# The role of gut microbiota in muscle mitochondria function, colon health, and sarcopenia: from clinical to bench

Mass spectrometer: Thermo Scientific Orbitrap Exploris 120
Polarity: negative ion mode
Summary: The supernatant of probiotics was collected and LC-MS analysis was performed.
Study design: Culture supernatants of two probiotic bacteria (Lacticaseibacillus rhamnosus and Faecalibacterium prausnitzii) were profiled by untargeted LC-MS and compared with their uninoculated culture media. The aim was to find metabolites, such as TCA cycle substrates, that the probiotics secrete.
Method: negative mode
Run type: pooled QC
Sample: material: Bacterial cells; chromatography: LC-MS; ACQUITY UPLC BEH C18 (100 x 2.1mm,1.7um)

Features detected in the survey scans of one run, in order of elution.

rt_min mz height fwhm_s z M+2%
0.81 238.1 2.2e6 7 - -
0.81 269.1 1.2e6 5 - -
0.81 317.1 1.1e6 3 - -
0.81 305.1 1.1e6 4 - -
0.81 331.1 8.1e5 4 - -
0.81 254.1 7.1e5 5 - -
0.81 315.1 6.4e5 4 - -
0.81 225.1 5.0e5 12 - -
0.81 140.0 4.4e5 12 - -
0.81 294.1 3.9e5 10 - -
0.81 468.2 3.4e5 6 - -
0.81 81.0 2.7e5 13 - -
0.81 633.4 2.2e5 5 - -
0.81 176.0 2.1e5 10 - -
0.81 338.1 1.6e5 8 - -
0.82 157.1 1.5e6 3 - -
0.82 761.4 8.4e5 3 1 -
0.82 332.1 3.3e5 3 - -
0.82 737.4 3.1e5 9 - -
0.82 676.4 2.8e5 5 - -
0.82 753.4 2.6e5 5 - -
0.82 251.1 2.2e5 8 - -
0.82 298.1 1.7e5 5 - -
0.82 498.3 1.6e5 6 - -
0.83 721.4 6.0e5 3 - -
0.83 382.2 2.6e5 3 - -
0.83 105.0 1.9e5 8 - -
0.84 805.4 1.9e6 4 1 13
0.84 229.1 9.0e5 11 - -
0.84 363.2 6.2e5 5 - -
0.84 780.4 3.8e5 6 - -
0.85 351.1 4.5e5 8 - -
0.85 231.1 2.7e5 7 - -
0.85 397.2 1.9e5 7 - -
0.86 431.2 6.3e5 4 - -
0.88 133.1 1.2e6 9 - -
0.89 224.1 1.1e6 4 - -
0.89 821.4 5.1e5 9 - -
0.89 406.2 4.0e5 3 - -
0.89 395.1 3.2e5 4 - -
